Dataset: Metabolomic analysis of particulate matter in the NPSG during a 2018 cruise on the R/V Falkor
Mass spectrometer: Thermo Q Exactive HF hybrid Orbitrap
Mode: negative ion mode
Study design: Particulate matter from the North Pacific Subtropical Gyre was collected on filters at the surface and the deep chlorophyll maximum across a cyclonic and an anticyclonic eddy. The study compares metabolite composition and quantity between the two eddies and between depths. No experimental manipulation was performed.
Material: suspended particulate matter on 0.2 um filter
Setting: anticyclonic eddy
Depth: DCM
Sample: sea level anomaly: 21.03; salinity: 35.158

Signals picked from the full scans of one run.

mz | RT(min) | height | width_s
183.066 | 2.03 | 1.2e5 | 8
245.103 | 2.05 | 7.0e5 | 9
219.124 | 2.05 | 5.2e5 | 4
217.108 | 2.05 | 5.0e5 | 8
157.086 | 2.05 | 3.7e5 | 5
243.087 | 2.05 | 2.9e5 | 13
229.108 | 2.05 | 2.9e5 | 14
173.118 | 2.05 | 2.4e5 | 6
275.150 | 2.05 | 2.2e5 | 8
199.097 | 2.05 | 2.1e5 | 17
127.075 | 2.05 | 1.9e5 | 19
71.013 | 2.05 | 1.7e5 | 45
189.113 | 2.05 | 1.4e5 | 17
249.098 | 2.05 | 1.4e5 | 24
203.092 | 2.06 | 7.0e5 | 11
143.070 | 2.06 | 5.1e5 | 64
235.119 | 2.06 | 4.0e5 | 157
275.114 | 2.06 | 3.8e5 | 6
287.114 | 2.06 | 2.3e5 | 100
247.119 | 2.06 | 2.2e5 | 63
363.167 | 2.06 | 2.1e5 | 13
227.092 | 2.06 | 2.0e5 | 15
131.070 | 2.06 | 1.5e5 | 16
125.060 | 2.06 | 1.5e5 | 39
84.989 | 2.06 | 1.3e5 | 12
233.103 | 2.08 | 4.5e5 | 34
82.029 | 2.08 | 4.2e5 | 4
235.082 | 2.08 | 2.2e5 | 8
247.082 | 2.08 | 1.7e5 | 52
60.977 | 2.08 | 1.6e5 | 12
259.082 | 2.08 | 1.2e5 | 19
257.176 | 2.08 | 1.2e5 | 6
205.108 | 2.09 | 1.8e5 | 9
158.007 | 2.09 | 1.6e5 | 14
156.942 | 2.09 | 1.4e5 | 14
199.061 | 2.11 | 1.9e5 | 5
244.985 | 2.11 | 1.4e5 | 36
206.075 | 2.11 | 1.3e5 | 16
139.075 | 2.12 | 1.0e5 | 10
87.019 | 2.12 | 8.3e4 | 8
